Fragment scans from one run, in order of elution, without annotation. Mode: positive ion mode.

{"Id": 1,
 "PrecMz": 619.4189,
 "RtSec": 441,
 "peaks": [[619.415, 100], [475.992, 83], [540.002, 82], [558.013, 71], [477.988, 59], [289.941, 59], [413.978, 58], [455.990, 54], [373.973, 46], [393.971, 41], [349.240, 39], [331.956, 34], [478.988, 33], [351.959, 32], [333.206, 31], [207.098, 30], [287.949, 30], [336.944, 29]]}

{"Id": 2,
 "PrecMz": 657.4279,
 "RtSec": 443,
 "peaks": [[357.151, 100], [358.152, 28], [657.433, 13], [333.204, 10], [365.230, 8], [356.149, 8], [499.294, 7], [655.385, 6], [355.149, 5], [126.983, 5], [203.044, 5], [213.042, 5], [227.030, 4], [135.080, 4], [263.040, 4], [601.244, 4], [121.068, 4], [307.203, 4]]}

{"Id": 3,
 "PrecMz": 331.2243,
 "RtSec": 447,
 "peaks": [[331.224, 100], [149.058, 6], [151.100, 5], [179.140, 4], [181.101, 4], [121.102, 3], [213.033, 3], [172.098, 2]]}

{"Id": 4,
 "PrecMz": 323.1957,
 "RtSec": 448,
 "peaks": [[323.194, 100], [321.243, 27], [116.054, 17], [173.117, 10]]}

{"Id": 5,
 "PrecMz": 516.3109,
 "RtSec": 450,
 "peaks": [[516.312, 100], [432.218, 23], [269.188, 14], [433.218, 9], [188.096, 7], [352.222, 5]]}

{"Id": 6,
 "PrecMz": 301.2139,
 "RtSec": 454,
 "peaks": [[301.211, 100], [145.100, 34], [175.147, 32], [267.211, 31], [119.084, 31], [171.113, 27], [135.117, 26], [189.163, 25], [157.102, 25], [147.116, 25], [161.132, 24], [219.136, 23], [133.101, 22], [121.100, 20], [285.222, 19], [143.088, 17], [248.180, 17], [131.085, 16]]}

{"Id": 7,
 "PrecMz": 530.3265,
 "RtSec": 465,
 "peaks": [[530.328, 100], [279.230, 15], [284.203, 9], [382.270, 8], [282.183, 8], [446.235, 6], [527.336, 6], [350.251, 5], [447.229, 4]]}

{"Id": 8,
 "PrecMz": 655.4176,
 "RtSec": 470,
 "peaks": [[655.416, 100], [331.190, 31], [347.219, 25], [353.260, 17], [325.268, 15], [653.403, 13], [315.190, 13], [249.145, 11], [652.426, 11], [653.440, 10], [529.312, 9], [637.396, 9], [309.155, 8], [328.153, 8], [317.179, 8], [333.195, 7], [332.194, 7], [351.253, 6]]}

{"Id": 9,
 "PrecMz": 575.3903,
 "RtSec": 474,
 "peaks": [[575.392, 100], [251.162, 23], [347.219, 14], [252.163, 9], [573.366, 7], [249.152, 7], [348.223, 6], [275.195, 5], [257.190, 5]]}

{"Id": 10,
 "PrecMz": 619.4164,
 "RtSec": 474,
 "peaks": [[619.416, 100], [413.974, 33], [540.006, 30], [455.985, 17], [573.372, 17], [477.989, 16], [293.217, 15], [320.154, 15], [617.336, 14], [475.989, 13], [347.218, 11], [617.417, 11], [248.978, 11], [558.013, 10], [289.944, 9], [351.956, 9], [319.150, 9], [541.013, 9]]}

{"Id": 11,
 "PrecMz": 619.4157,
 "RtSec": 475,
 "peaks": [[619.414, 100], [540.000, 87], [287.947, 45], [413.975, 45], [477.992, 37], [351.962, 33], [573.386, 31], [367.196, 30], [416.949, 28], [411.981, 28], [558.018, 27], [393.971, 25], [319.157, 23], [540.999, 21], [617.421, 20], [285.955, 18], [311.953, 17], [331.951, 17]]}

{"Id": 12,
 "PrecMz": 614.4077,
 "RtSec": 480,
 "peaks": [[289.177, 100], [614.414, 68], [290.181, 26], [347.220, 25], [140.068, 14], [147.118, 13], [359.168, 11], [611.399, 10], [291.192, 8], [249.149, 8]]}

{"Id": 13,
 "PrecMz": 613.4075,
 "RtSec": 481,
 "peaks": [[613.409, 100], [289.177, 30], [347.219, 18], [290.181, 11], [178.132, 6], [167.039, 6], [611.334, 5], [305.247, 5], [610.279, 5], [249.148, 5], [611.282, 4], [175.153, 4], [289.227, 4], [358.162, 4], [348.225, 4], [610.485, 4], [611.383, 4], [135.084, 3]]}

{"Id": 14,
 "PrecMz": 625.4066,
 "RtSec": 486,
 "peaks": [[625.407, 100], [622.026, 26], [333.203, 20], [623.393, 10], [623.030, 8], [540.000, 8], [315.188, 7], [325.215, 6], [334.207, 6], [505.207, 5], [465.222, 5], [565.240, 5], [393.974, 5], [451.208, 5], [119.088, 4], [335.208, 4], [349.207, 4], [457.982, 4]]}

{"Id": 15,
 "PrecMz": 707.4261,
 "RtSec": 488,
 "peaks": [[347.220, 100], [573.375, 55], [707.425, 39], [671.451, 37], [249.145, 20], [348.225, 17], [574.379, 16], [672.452, 15], [315.192, 12], [705.450, 8], [349.226, 7], [704.433, 6], [673.450, 5], [250.150, 4], [277.137, 3]]}

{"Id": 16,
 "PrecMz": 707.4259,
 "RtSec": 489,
 "peaks": [[347.217, 100], [573.375, 47], [671.446, 44], [574.379, 24], [348.222, 23], [707.426, 21], [249.148, 21], [672.450, 18], [177.124, 8], [705.520, 7], [275.203, 7], [315.199, 6], [704.422, 6], [250.147, 5], [575.379, 5]]}

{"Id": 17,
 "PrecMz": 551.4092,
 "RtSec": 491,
 "peaks": [[149.061, 100], [262.246, 89], [548.355, 66], [551.402, 55], [135.113, 54], [275.205, 52], [549.366, 52], [441.189, 44], [105.032, 41], [119.087, 41], [150.067, 41], [215.070, 41], [165.132, 34], [169.102, 31]]}

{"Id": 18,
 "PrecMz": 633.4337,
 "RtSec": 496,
 "peaks": [[633.433, 100], [347.218, 30], [249.111, 19], [375.214, 14], [459.311, 13], [307.150, 12], [249.144, 7], [631.403, 6], [333.202, 6], [391.210, 6], [348.227, 5], [391.241, 5], [363.214, 5], [315.192, 4], [376.216, 4], [447.271, 4], [195.137, 3], [207.096, 3]]}

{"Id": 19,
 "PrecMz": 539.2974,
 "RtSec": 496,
 "peaks": [[539.297, 100], [228.153, 11], [387.248, 8], [275.207, 7], [536.352, 5], [537.310, 5], [143.075, 5], [293.210, 4], [159.118, 4], [305.100, 4]]}

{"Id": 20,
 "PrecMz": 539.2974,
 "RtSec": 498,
 "peaks": [[539.297, 100], [537.302, 6], [264.058, 5], [397.245, 5], [495.312, 5], [173.027, 4]]}

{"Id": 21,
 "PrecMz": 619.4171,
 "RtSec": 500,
 "peaks": [[540.007, 100], [619.417, 84], [275.199, 69], [393.972, 58], [475.994, 49], [559.028, 39], [617.460, 38], [235.130, 36], [563.254, 36], [229.919, 35], [119.084, 32], [477.996, 31], [333.206, 31], [455.989, 31], [317.245, 31], [329.974, 30], [605.276, 30], [541.017, 29]]}

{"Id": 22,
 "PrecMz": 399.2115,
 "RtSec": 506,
 "peaks": [[399.212, 100], [156.136, 2], [243.073, 2], [172.102, 1], [296.294, 1], [339.292, 1], [150.125, 1]]}

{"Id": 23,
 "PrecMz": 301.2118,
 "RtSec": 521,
 "peaks": [[301.212, 100], [258.251, 94], [257.247, 28], [276.262, 21], [259.254, 21], [240.239, 15], [277.261, 9], [239.238, 9], [299.271, 6], [260.255, 5], [97.099, 5], [275.257, 5], [110.104, 4], [241.242, 4], [145.126, 3], [216.204, 3]]}

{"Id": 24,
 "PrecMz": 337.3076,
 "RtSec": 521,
 "peaks": [[337.307, 100], [335.284, 5], [335.258, 4], [297.312, 3], [257.248, 2], [295.199, 2], [331.211, 2]]}

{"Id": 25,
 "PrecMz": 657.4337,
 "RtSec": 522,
 "peaks": [[657.433, 100], [233.115, 28], [247.129, 25], [333.166, 23], [248.137, 21], [655.413, 13], [347.217, 13], [611.392, 12], [249.144, 11], [301.213, 8], [349.234, 6], [277.218, 6], [207.098, 5], [333.203, 5], [315.186, 4], [334.167, 4], [379.209, 4], [331.154, 4]]}

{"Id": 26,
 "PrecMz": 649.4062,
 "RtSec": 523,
 "peaks": [[649.407, 100], [647.443, 42], [603.368, 38], [647.393, 35], [347.218, 23], [331.187, 23], [227.163, 21], [631.398, 19], [357.202, 18], [329.177, 17], [315.194, 17], [207.098, 16], [602.415, 14], [249.148, 14], [625.431, 12], [604.377, 12], [311.161, 12], [632.398, 11]]}

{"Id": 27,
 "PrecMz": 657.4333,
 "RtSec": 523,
 "peaks": [[657.432, 100], [655.416, 30], [333.167, 28], [247.129, 24], [233.116, 20], [248.138, 18], [373.238, 16], [347.221, 14], [249.146, 13], [380.297, 12], [611.393, 12], [391.238, 12], [301.211, 11], [349.241, 11], [361.204, 10], [641.440, 10], [612.390, 9], [207.099, 9]]}

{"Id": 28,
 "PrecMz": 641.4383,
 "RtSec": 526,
 "peaks": [[641.439, 100], [317.209, 56], [347.218, 31], [318.213, 18], [639.414, 9], [275.198, 5], [291.191, 5], [348.223, 5], [315.194, 4], [119.085, 4], [249.147, 3], [319.215, 3], [209.131, 3], [265.177, 3], [159.115, 3], [161.132, 3], [639.346, 2], [246.127, 2]]}

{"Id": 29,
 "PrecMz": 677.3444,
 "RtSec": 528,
 "peaks": [[677.344, 100], [347.219, 42], [639.422, 25], [541.349, 23], [675.405, 21], [542.357, 15], [640.429, 14], [675.505, 10], [315.195, 9], [349.226, 8], [221.148, 7], [135.081, 7], [641.436, 7], [348.216, 6], [588.341, 6], [249.145, 6], [583.296, 6], [674.419, 5]]}

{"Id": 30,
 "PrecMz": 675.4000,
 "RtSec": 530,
 "peaks": [[639.423, 100], [315.193, 65], [675.400, 64], [347.220, 55], [640.426, 46], [348.222, 13], [673.408, 13], [249.149, 13], [369.201, 12], [541.348, 11], [316.194, 8], [581.285, 7], [197.142, 7], [333.197, 7], [349.227, 6], [673.459, 6], [250.149, 6], [161.128, 6]]}

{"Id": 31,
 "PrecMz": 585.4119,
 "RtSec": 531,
 "peaks": [[585.409, 100], [583.359, 31], [275.202, 21], [135.078, 10], [327.228, 9], [316.199, 9], [568.397, 9], [171.110, 8], [339.217, 8], [291.192, 8], [569.430, 8], [457.330, 7], [583.307, 6], [105.071, 6], [195.133, 6], [315.194, 6], [147.120, 5], [296.229, 5]]}

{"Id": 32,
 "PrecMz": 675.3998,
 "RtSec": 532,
 "peaks": [[639.422, 100], [347.219, 43], [675.396, 38], [640.427, 37], [315.196, 34], [673.458, 17], [673.408, 15], [369.201, 14], [333.202, 13], [353.171, 11], [317.211, 10], [140.068, 9], [217.131, 8], [316.194, 8], [227.160, 8], [249.147, 7], [541.350, 6], [333.151, 6]]}

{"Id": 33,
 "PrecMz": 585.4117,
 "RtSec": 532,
 "peaks": [[585.410, 100], [583.386, 14], [275.201, 13], [327.227, 7], [315.196, 7], [173.097, 6], [293.206, 5], [119.086, 5], [291.189, 4], [235.170, 4], [165.109, 3]]}

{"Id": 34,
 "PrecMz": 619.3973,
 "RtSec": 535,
 "peaks": [[619.394, 100], [617.441, 70], [540.003, 44], [315.189, 25], [371.224, 25], [331.953, 24], [415.969, 21], [129.073, 20], [301.181, 20], [413.974, 20], [291.938, 19], [301.208, 19], [135.117, 19], [293.211, 19], [337.173, 19], [617.382, 18], [455.980, 16], [558.007, 16]]}

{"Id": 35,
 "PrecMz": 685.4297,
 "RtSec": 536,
 "peaks": [[685.426, 100], [683.433, 11], [682.428, 9], [187.112, 7], [681.434, 5], [176.138, 4], [623.382, 4]]}

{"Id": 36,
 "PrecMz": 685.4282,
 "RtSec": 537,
 "peaks": [[685.427, 100], [683.410, 6], [496.315, 5], [273.146, 5], [257.087, 4], [161.128, 4], [347.219, 4], [348.223, 4], [682.422, 4], [319.190, 3], [227.169, 3], [315.195, 3]]}

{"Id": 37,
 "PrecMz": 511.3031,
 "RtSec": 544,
 "peaks": [[511.303, 100], [508.574, 8], [140.066, 5]]}

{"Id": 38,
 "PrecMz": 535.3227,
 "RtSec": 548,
 "peaks": [[264.269, 100], [520.508, 76], [535.322, 23], [252.263, 12], [516.248, 10], [265.268, 10], [282.276, 7], [515.242, 7], [236.234, 7], [502.493, 7], [490.494, 6], [521.510, 5], [319.221, 5], [281.172, 5]]}

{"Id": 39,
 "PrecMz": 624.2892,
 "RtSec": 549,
 "peaks": [[624.290, 100], [545.254, 44], [622.027, 28], [573.247, 20], [535.270, 17], [546.257, 14], [564.272, 14], [605.273, 13], [503.243, 10], [547.264, 10], [574.248, 9], [486.204, 8], [499.211, 8], [422.244, 8], [421.237, 8], [565.273, 7], [476.220, 7], [563.262, 7]]}

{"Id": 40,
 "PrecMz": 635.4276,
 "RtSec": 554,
 "peaks": [[635.426, 100], [633.427, 22], [233.116, 15], [357.207, 11], [552.270, 10], [259.133, 8], [173.131, 8], [507.279, 7], [241.190, 7], [358.211, 6], [223.140, 6], [277.220, 6], [277.134, 5], [337.164, 5]]}

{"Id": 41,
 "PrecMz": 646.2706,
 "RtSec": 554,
 "peaks": [[646.270, 100], [585.246, 28], [613.237, 23], [537.225, 20], [627.257, 19], [538.223, 14], [347.218, 13], [587.255, 13], [586.247, 13], [614.244, 10], [569.249, 9], [643.454, 9], [595.238, 8], [540.213, 8], [605.277, 8], [628.254, 8], [517.232, 8], [485.241, 8]]}

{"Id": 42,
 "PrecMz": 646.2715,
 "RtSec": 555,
 "peaks": [[646.269, 100], [585.243, 45], [537.223, 18], [586.248, 17], [627.257, 16], [628.254, 10], [605.275, 10], [613.239, 10], [595.230, 8], [587.266, 8], [629.269, 7], [644.446, 7], [541.217, 6], [547.264, 6], [588.247, 6], [317.206, 5], [584.250, 5], [570.259, 5]]}

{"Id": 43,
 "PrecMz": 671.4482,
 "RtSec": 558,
 "peaks": [[671.447, 100], [361.234, 95], [207.099, 19], [263.162, 19], [362.239, 17], [545.342, 15], [263.126, 14], [333.206, 13], [391.245, 11], [459.302, 11], [347.217, 10], [315.193, 10], [544.376, 10], [389.228, 9], [669.474, 9], [377.229, 8], [490.319, 8], [321.160, 8]]}

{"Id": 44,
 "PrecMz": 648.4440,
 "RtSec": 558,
 "peaks": [[648.444, 100], [645.267, 14], [646.267, 13], [201.166, 4], [159.122, 4], [200.165, 3], [449.319, 3], [633.394, 3], [586.237, 3], [202.169, 2], [504.315, 2], [241.183, 2], [331.180, 2], [546.255, 2]]}

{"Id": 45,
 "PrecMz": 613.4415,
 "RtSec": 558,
 "peaks": [[611.427, 100], [613.442, 89], [335.221, 17], [369.266, 13], [333.197, 12], [611.517, 8], [161.094, 8], [317.209, 8], [315.192, 8], [357.202, 7], [215.137, 5], [610.403, 5], [254.096, 5]]}

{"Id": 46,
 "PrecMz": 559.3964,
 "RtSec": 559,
 "peaks": [[559.397, 100], [347.219, 23], [246.109, 4], [228.166, 3], [249.144, 3]]}

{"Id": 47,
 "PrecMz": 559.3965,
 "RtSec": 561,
 "peaks": [[559.396, 100], [347.219, 17], [249.147, 16], [315.199, 7], [251.154, 6], [275.201, 6], [348.222, 5], [329.164, 4], [316.196, 4], [267.206, 4], [241.155, 4]]}

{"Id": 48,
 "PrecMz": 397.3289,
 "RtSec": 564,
 "peaks": [[397.329, 100], [314.168, 8], [172.096, 7], [254.097, 6]]}

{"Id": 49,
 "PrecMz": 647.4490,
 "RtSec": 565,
 "peaks": [[647.449, 100], [361.235, 36], [263.125, 17], [362.239, 17], [207.099, 15], [473.320, 14], [645.490, 12], [389.232, 12], [263.162, 9], [545.348, 9], [291.190, 6], [321.165, 6], [645.259, 6], [264.123, 6], [546.345, 6], [645.404, 5], [135.116, 5], [403.249, 5]]}

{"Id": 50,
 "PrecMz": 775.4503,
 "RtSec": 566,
 "peaks": [[775.451, 100], [366.239, 16], [432.200, 9], [384.200, 8], [179.119, 7], [368.197, 5], [219.141, 5], [679.464, 5], [300.135, 5], [621.416, 4], [677.444, 4]]}

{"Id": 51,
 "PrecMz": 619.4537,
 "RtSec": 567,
 "peaks": [[619.452, 100], [545.250, 46], [477.987, 35], [540.007, 30], [105.067, 22], [617.455, 17], [290.006, 17], [391.975, 16], [475.214, 16], [588.577, 16], [605.272, 16], [558.018, 16], [415.970, 15], [227.171, 15], [617.372, 15], [353.956, 14], [275.195, 14], [413.978, 14]]}

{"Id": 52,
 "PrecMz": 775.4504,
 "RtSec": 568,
 "peaks": [[775.452, 100], [174.089, 15], [432.198, 12], [366.230, 11], [367.241, 10], [117.087, 9], [773.491, 8], [665.439, 7], [433.197, 7], [368.204, 7], [115.075, 5], [277.197, 5], [491.327, 5]]}

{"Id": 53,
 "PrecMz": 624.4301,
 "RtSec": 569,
 "peaks": [[624.430, 100], [622.028, 93], [347.219, 34], [545.257, 33], [546.258, 29], [249.144, 27], [573.252, 20], [540.006, 16], [486.201, 14], [622.103, 13], [564.267, 12], [535.262, 11], [504.214, 11], [574.250, 11], [476.217, 11], [504.254, 10], [247.930, 10], [621.413, 10]]}

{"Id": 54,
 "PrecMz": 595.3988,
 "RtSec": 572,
 "peaks": [[347.221, 100], [348.225, 33], [315.194, 24], [349.228, 16], [369.266, 15], [147.115, 14], [161.135, 13], [145.100, 13], [297.278, 13], [119.084, 11], [169.090, 10], [301.181, 10], [221.119, 9], [155.074, 9], [265.180, 9], [153.053, 9], [341.246, 9], [208.112, 9]]}

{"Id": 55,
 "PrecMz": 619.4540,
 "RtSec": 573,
 "peaks": [[619.451, 100], [617.385, 38], [369.204, 25], [605.274, 21], [540.001, 20], [545.257, 17], [331.953, 14], [617.443, 13], [573.248, 13], [370.207, 12], [393.971, 12], [415.962, 10], [247.937, 10], [289.940, 10], [433.976, 10], [455.985, 9], [477.985, 9], [535.273, 8]]}

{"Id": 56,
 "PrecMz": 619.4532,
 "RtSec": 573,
 "peaks": [[619.452, 100], [545.254, 52], [617.388, 50], [540.006, 41], [331.954, 35], [475.996, 33], [393.973, 27], [573.258, 25], [275.199, 25], [605.275, 24], [617.437, 20], [616.458, 20], [477.992, 19], [354.936, 19], [459.211, 19], [352.961, 18], [415.975, 17], [370.207, 16]]}

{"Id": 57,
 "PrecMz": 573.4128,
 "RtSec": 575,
 "peaks": [[573.413, 100], [347.220, 41], [249.143, 14], [571.394, 9], [275.201, 8], [348.224, 7], [315.190, 6], [117.072, 6], [121.071, 6], [177.127, 6], [319.225, 5], [235.129, 5], [237.220, 4], [301.219, 4], [187.150, 4], [161.134, 4], [322.247, 3], [173.095, 3]]}

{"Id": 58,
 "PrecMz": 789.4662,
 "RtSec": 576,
 "peaks": [[789.468, 100], [366.244, 14], [216.140, 13], [446.218, 10], [432.198, 9], [368.206, 9], [380.256, 8], [381.251, 6], [243.155, 6], [300.145, 5], [175.129, 5], [382.215, 5], [505.327, 5], [447.215, 5], [130.097, 4], [113.060, 4], [398.217, 4], [314.152, 4]]}

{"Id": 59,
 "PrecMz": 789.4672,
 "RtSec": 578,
 "peaks": [[789.466, 100], [366.239, 7], [446.214, 6], [382.215, 5], [380.259, 5], [432.198, 5], [314.153, 5], [433.204, 4], [540.382, 4], [607.393, 3], [414.246, 3], [679.461, 3], [230.154, 3], [273.180, 3], [202.122, 3], [237.158, 3], [563.375, 3], [161.113, 3]]}

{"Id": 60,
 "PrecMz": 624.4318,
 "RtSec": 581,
 "peaks": [[624.432, 100], [345.202, 40], [622.028, 26], [247.132, 15], [545.253, 9], [346.209, 8], [546.255, 6], [347.210, 5], [605.271, 5], [248.132, 5], [289.942, 4], [573.255, 3], [477.228, 3], [313.174, 3], [393.975, 3], [477.988, 3], [606.274, 3], [395.279, 3]]}

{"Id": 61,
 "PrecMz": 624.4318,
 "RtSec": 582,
 "peaks": [[624.431, 100], [345.204, 51], [622.029, 19], [346.208, 19], [247.130, 14], [545.254, 9], [248.133, 4], [605.277, 4], [275.122, 3], [347.212, 3], [573.251, 3], [564.272, 3], [477.990, 3], [313.176, 3], [395.288, 3], [413.972, 3], [415.968, 2], [540.000, 2]]}

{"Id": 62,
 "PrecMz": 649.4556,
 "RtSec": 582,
 "peaks": [[649.448, 100], [647.442, 25], [347.217, 22], [646.473, 17], [391.243, 17], [249.149, 13], [363.256, 11], [207.098, 9], [227.168, 9], [263.161, 8], [547.373, 7], [284.179, 7], [315.183, 7], [475.341, 7], [621.441, 7], [291.195, 7], [371.235, 7], [133.100, 7]]}

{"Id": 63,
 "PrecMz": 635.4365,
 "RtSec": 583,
 "peaks": [[545.255, 100], [573.249, 52], [546.256, 51], [605.274, 48], [535.268, 43], [635.441, 39], [563.263, 36], [503.242, 20], [574.251, 17], [633.457, 17], [459.216, 17], [333.164, 16], [606.276, 16], [536.271, 13], [233.116, 12], [485.233, 11], [486.204, 11], [633.412, 11]]}

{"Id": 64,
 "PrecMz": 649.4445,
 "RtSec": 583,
 "peaks": [[649.444, 100], [347.219, 20], [249.146, 7], [348.221, 6], [647.442, 4], [228.170, 4], [363.252, 3], [547.353, 2], [315.189, 2], [227.163, 2], [371.237, 2], [646.469, 2], [325.211, 2], [250.151, 2], [177.127, 2], [207.098, 2], [392.249, 1], [317.205, 1]]}

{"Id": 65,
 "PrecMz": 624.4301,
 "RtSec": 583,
 "peaks": [[624.432, 100], [622.029, 97], [345.204, 31], [545.251, 26], [477.989, 19], [540.005, 17], [247.127, 13], [275.198, 13], [546.259, 12], [129.068, 10], [161.129, 10], [621.304, 10], [413.980, 10], [393.967, 10], [369.263, 9], [331.951, 9], [422.243, 9], [485.218, 8]]}

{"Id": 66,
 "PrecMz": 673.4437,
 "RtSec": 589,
 "peaks": [[673.446, 100], [371.219, 25], [671.447, 8], [372.221, 7], [273.149, 6], [339.195, 5], [203.146, 4], [157.099, 4], [189.118, 3], [262.153, 3], [155.086, 3], [119.084, 3], [365.241, 3], [317.211, 3], [274.143, 2], [347.190, 2], [299.203, 2], [361.236, 2]]}

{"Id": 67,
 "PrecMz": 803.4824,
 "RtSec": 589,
 "peaks": [[803.486, 100], [446.215, 15], [447.217, 12], [380.257, 12], [175.095, 9], [801.594, 9], [117.090, 9], [234.179, 9], [319.188, 8], [233.176, 8], [314.152, 8], [188.099, 7], [413.267, 7], [426.296, 7], [382.217, 7], [801.478, 7], [155.114, 6], [398.217, 5]]}

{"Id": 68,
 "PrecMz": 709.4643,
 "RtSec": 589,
 "peaks": [[709.464, 100], [707.463, 5], [535.346, 4], [642.917, 4], [705.513, 3], [220.179, 3], [277.198, 3], [307.081, 3], [379.216, 3], [563.373, 3], [219.172, 2], [223.105, 2], [205.144, 2], [496.327, 2], [259.172, 2], [203.020, 2]]}

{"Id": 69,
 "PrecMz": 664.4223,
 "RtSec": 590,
 "peaks": [[664.423, 100], [449.288, 43], [475.303, 31], [217.144, 16], [216.141, 15], [450.290, 13], [476.307, 10], [218.139, 9], [451.292, 3], [477.311, 3], [160.079, 2], [177.125, 2], [662.456, 2], [186.087, 2], [241.182, 2], [157.102, 2], [215.091, 2], [219.143, 2]]}

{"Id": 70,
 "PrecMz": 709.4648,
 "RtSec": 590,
 "peaks": [[709.464, 100], [706.482, 4], [159.117, 4], [163.112, 4], [707.468, 4], [289.202, 3], [379.207, 3], [161.117, 3], [173.135, 2]]}

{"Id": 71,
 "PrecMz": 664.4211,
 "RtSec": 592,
 "peaks": [[664.422, 100], [449.289, 35], [475.302, 31], [450.294, 11], [216.142, 10], [476.306, 10], [218.137, 8], [217.145, 6], [477.305, 5], [662.463, 5], [580.306, 4], [446.295, 4], [661.410, 4], [607.392, 3], [241.186, 3], [149.136, 3], [226.148, 3], [333.167, 3]]}

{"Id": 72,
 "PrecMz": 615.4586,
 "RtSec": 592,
 "peaks": [[615.459, 100], [333.203, 21], [329.244, 15], [613.442, 11], [613.390, 10], [315.199, 8], [169.102, 8], [333.253, 7], [273.191, 6], [334.210, 6], [291.197, 6], [581.048, 5]]}

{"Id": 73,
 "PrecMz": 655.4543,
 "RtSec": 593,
 "peaks": [[655.456, 100], [317.208, 74], [216.142, 39], [361.234, 22], [318.213, 19], [227.165, 16], [653.295, 10], [653.429, 10], [593.413, 8], [193.119, 7], [363.238, 7], [579.263, 7], [652.438, 7], [121.060, 7], [379.208, 6], [168.080, 6], [315.192, 6], [642.431, 6]]}

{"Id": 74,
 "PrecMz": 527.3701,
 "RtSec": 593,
 "peaks": [[527.372, 100], [315.191, 31], [275.200, 10], [316.193, 7], [406.301, 4]]}

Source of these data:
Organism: Cyanobacteria
Mass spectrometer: maXis
Title: Cyanobacteria Plate 32 33 34
